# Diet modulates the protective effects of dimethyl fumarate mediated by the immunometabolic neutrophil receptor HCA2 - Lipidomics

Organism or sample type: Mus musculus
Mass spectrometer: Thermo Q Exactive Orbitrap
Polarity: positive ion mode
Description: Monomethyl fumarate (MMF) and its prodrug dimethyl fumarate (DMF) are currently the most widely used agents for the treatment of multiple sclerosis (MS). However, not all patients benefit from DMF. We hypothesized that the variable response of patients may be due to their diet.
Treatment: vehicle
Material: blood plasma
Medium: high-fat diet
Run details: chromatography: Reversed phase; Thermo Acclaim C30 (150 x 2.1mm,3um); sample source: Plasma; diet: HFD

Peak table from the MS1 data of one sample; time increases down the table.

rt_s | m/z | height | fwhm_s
759 | 1280.830 | 4.4e5 | 25
761 | 804.627 | 2.5e6 | 20
761 | 588.533 | 1.7e6 | 13
761 | 1500.852 | 1.6e6 | 13
761 | 934.690 | 1.5e6 | 13
761 | 1438.879 | 1.4e6 | 13
761 | 920.555 | 6.0e5 | 12
761 | 804.590 | 4.4e5 | 12
761 | 1427.101 | 3.3e5 | 31
765 | 610.541 | 1.1e7 | 12
765 | 820.620 | 1.0e7 | 16
765 | 781.621 | 9.5e6 | 12
765 | 794.603 | 9.4e6 | 16
765 | 1377.090 | 8.7e6 | 12
765 | 852.571 | 4.6e6 | 16
765 | 842.604 | 1.8e6 | 16
765 | 1524.194 | 1.7e6 | 12
765 | 1546.177 | 1.1e6 | 19
765 | 780.590 | 1.1e6 | 23
765 | 631.470 | 1.1e6 | 10
765 | 313.273 | 1.0e6 | 12
765 | 869.563 | 6.9e5 | 39
765 | 1253.808 | 6.7e5 | 23
765 | 1549.185 | 4.6e5 | 16
769 | 728.560 | 8.8e6 | 17
769 | 716.596 | 2.9e6 | 19
769 | 960.707 | 1.7e6 | 14
769 | 1400.146 | 7.6e5 | 12
769 | 798.092 | 6.1e5 | 24
771 | 1572.191 | 7.1e6 | 13
771 | 1542.182 | 6.1e6 | 13
771 | 826.571 | 6.1e6 | 23
771 | 613.556 | 5.3e6 | 17
771 | 619.529 | 3.9e6 | 13
771 | 1516.167 | 3.5e6 | 13
771 | 1626.234 | 2.3e6 | 17
771 | 339.289 | 2.0e6 | 13
771 | 1560.228 | 2.0e6 | 13
771 | 872.613 | 1.9e6 | 23
771 | 1564.164 | 1.8e6 | 17
771 | 776.556 | 1.8e6 | 13
771 | 751.526 | 1.7e6 | 17
771 | 1191.394 | 1.7e6 | 20
771 | 1582.212 | 1.7e6 | 17
771 | 337.273 | 1.6e6 | 17
771 | 797.588 | 1.3e6 | 17
771 | 796.584 | 1.2e6 | 13
771 | 966.696 | 1.2e6 | 13
771 | 1648.214 | 1.2e6 | 20
771 | 1569.234 | 9.9e5 | 21
771 | 788.457 | 6.2e5 | 23
771 | 846.672 | 4.6e5 | 20
775 | 1204.403 | 6.9e6 | 16
775 | 1598.710 | 4.3e6 | 16
775 | 990.704 | 2.8e6 | 13
775 | 1452.173 | 2.7e6 | 13
775 | 1632.205 | 1.3e6 | 11
775 | 1587.718 | 1.2e6 | 11
775 | 1625.224 | 1.2e6 | 33
775 | 1514.671 | 1.2e6 | 13
775 | 1597.722 | 1.2e6 | 11
775 | 1638.243 | 1.2e6 | 13
775 | 892.605 | 1.1e6 | 36
775 | 1609.233 | 1.1e6 | 23
775 | 874.671 | 1.1e6 | 20
775 | 1585.704 | 1.1e6 | 13
775 | 1641.198 | 1.1e6 | 16
775 | 1593.701 | 1.0e6 | 13
775 | 810.678 | 9.9e5 | 20
775 | 1589.232 | 9.7e5 | 13
775 | 1203.421 | 8.3e5 | 16
775 | 1272.391 | 8.1e5 | 13
775 | 1620.198 | 7.6e5 | 16
778 | 1600.290 | 8.5e6 | 13
778 | 826.631 | 5.5e6 | 20
778 | 1215.931 | 5.3e6 | 13
778 | 1666.194 | 4.0e6 | 20
778 | 811.100 | 2.0e6 | 20
778 | 799.606 | 2.0e6 | 16
778 | 1227.456 | 1.9e6 | 13
778 | 1689.249 | 1.7e6 | 13
778 | 1249.925 | 1.6e6 | 17
778 | 822.125 | 1.6e6 | 17
778 | 1238.399 | 1.3e6 | 17
778 | 1284.420 | 1.2e6 | 17
778 | 868.555 | 1.0e6 | 26
778 | 1597.193 | 1.0e6 | 17
778 | 849.622 | 9.3e5 | 26
778 | 1228.961 | 8.6e5 | 9
778 | 1735.183 | 7.4e5 | 13
778 | 1247.392 | 7.3e5 | 16
778 | 1595.244 | 7.3e5 | 30
778 | 1596.188 | 6.5e5 | 20
782 | 901.638 | 3.6e6 | 20
782 | 1645.324 | 1.6e6 | 13
782 | 847.665 | 1.0e6 | 26
782 | 1644.325 | 8.9e5 | 13
782 | 1652.246 | 8.0e5 | 16
782 | 1261.451 | 6.7e5 | 13
782 | 1674.237 | 6.3e5 | 16
785 | 742.611 | 3.0e6 | 27
785 | 895.577 | 2.8e6 | 26
785 | 946.574 | 2.1e6 | 26
785 | 1014.563 | 1.2e6 | 19
785 | 969.625 | 7.1e5 | 19
785 | 918.623 | 5.4e5 | 19
785 | 1037.612 | 4.9e5 | 16
785 | 963.567 | 4.0e5 | 20
785 | 894.566 | 3.3e5 | 28
788 | 886.630 | 2.5e6 | 23
788 | 1479.137 | 1.8e6 | 13
788 | 984.706 | 1.2e6 | 13
788 | 1082.549 | 6.5e5 | 16
788 | 803.662 | 6.4e5 | 16
788 | 1482.147 | 4.4e5 | 13
788 | 665.513 | 4.3e5 | 16
788 | 870.636 | 3.9e5 | 19
788 | 954.617 | 3.9e5 | 16
788 | 765.645 | 3.0e5 | 13
788 | 1096.568 | 2.8e5 | 16
788 | 936.544 | 2.6e5 | 16
788 | 1029.583 | 2.0e5 | 25
791 | 691.528 | 3.6e6 | 16
791 | 686.573 | 1.9e6 | 13
791 | 1482.906 | 1.5e6 | 16
791 | 1499.933 | 9.4e5 | 16
791 | 1624.218 | 8.9e5 | 10
791 | 1504.887 | 8.8e5 | 16
791 | 1189.793 | 8.6e5 | 10
791 | 1167.811 | 8.4e5 | 10
791 | 929.733 | 7.6e5 | 13
791 | 734.606 | 7.3e5 | 35
791 | 669.545 | 6.9e5 | 13
791 | 1455.132 | 2.9e5 | 19
791 | 1540.166 | 2.8e5 | 13
791 | 900.571 | 2.6e5 | 31
795 | 730.576 | 8.4e6 | 16
795 | 589.556 | 2.9e6 | 16
795 | 904.602 | 2.7e6 | 22
795 | 752.558 | 1.7e6 | 16
795 | 991.707 | 8.9e5 | 16
795 | 774.541 | 6.5e5 | 18
795 | 921.593 | 6.0e5 | 18
795 | 1567.185 | 5.4e5 | 12
795 | 814.553 | 4.7e5 | 15
795 | 663.576 | 4.0e5 | 24
795 | 1519.190 | 3.9e5 | 16
795 | 859.603 | 3.4e5 | 25
795 | 1573.268 | 3.0e5 | 12
795 | 1629.259 | 2.5e5 | 16
795 | 842.525 | 2.5e5 | 12
798 | 860.615 | 1.1e7 | 18
798 | 778.577 | 9.8e6 | 15
798 | 844.619 | 4.3e6 | 18
798 | 778.618 | 3.7e6 | 15
798 | 1398.149 | 3.3e6 | 12
798 | 698.256 | 2.6e6 | 12
798 | 875.624 | 2.2e6 | 18
798 | 1395.189 | 2.1e6 | 9
798 | 800.558 | 2.0e6 | 15
798 | 1424.164 | 1.9e6 | 12
798 | 738.625 | 1.7e6 | 15
798 | 756.636 | 1.4e6 | 15
798 | 928.602 | 1.3e6 | 18
798 | 637.557 | 8.2e5 | 15
798 | 1448.166 | 7.6e5 | 12
798 | 576.572 | 6.8e5 | 9
798 | 943.613 | 6.5e5 | 18
798 | 852.588 | 5.2e5 | 12
798 | 1422.209 | 4.7e5 | 9
798 | 1011.600 | 4.6e5 | 18
798 | 968.712 | 4.4e5 | 12
798 | 906.609 | 4.4e5 | 15
798 | 760.623 | 4.1e5 | 22
798 | 1229.063 | 3.9e5 | 12
798 | 804.554 | 3.8e5 | 35
798 | 890.527 | 3.3e5 | 15
798 | 1372.134 | 3.1e5 | 9
798 | 1010.722 | 3.0e5 | 12
798 | 945.590 | 2.7e5 | 15
798 | 958.515 | 2.5e5 | 12
798 | 910.515 | 2.3e5 | 15
798 | 889.641 | 2.2e5 | 22
798 | 830.569 | 2.1e5 | 27
801 | 605.585 | 6.5e6 | 12
801 | 609.534 | 3.9e6 | 12
801 | 1197.086 | 2.0e6 | 12
801 | 626.515 | 1.8e6 | 12
801 | 346.333 | 9.0e5 | 12
801 | 569.541 | 9.0e5 | 12
801 | 900.685 | 7.7e5 | 15
801 | 299.258 | 6.8e5 | 12
801 | 678.529 | 6.7e5 | 12
801 | 837.682 | 5.8e5 | 15
801 | 802.610 | 3.8e5 | 14
801 | 781.559 | 3.3e5 | 27
801 | 772.588 | 3.1e5 | 15
801 | 1079.588 | 2.6e5 | 15
801 | 865.594 | 2.3e5 | 15
801 | 756.556 | 2.3e5 | 52
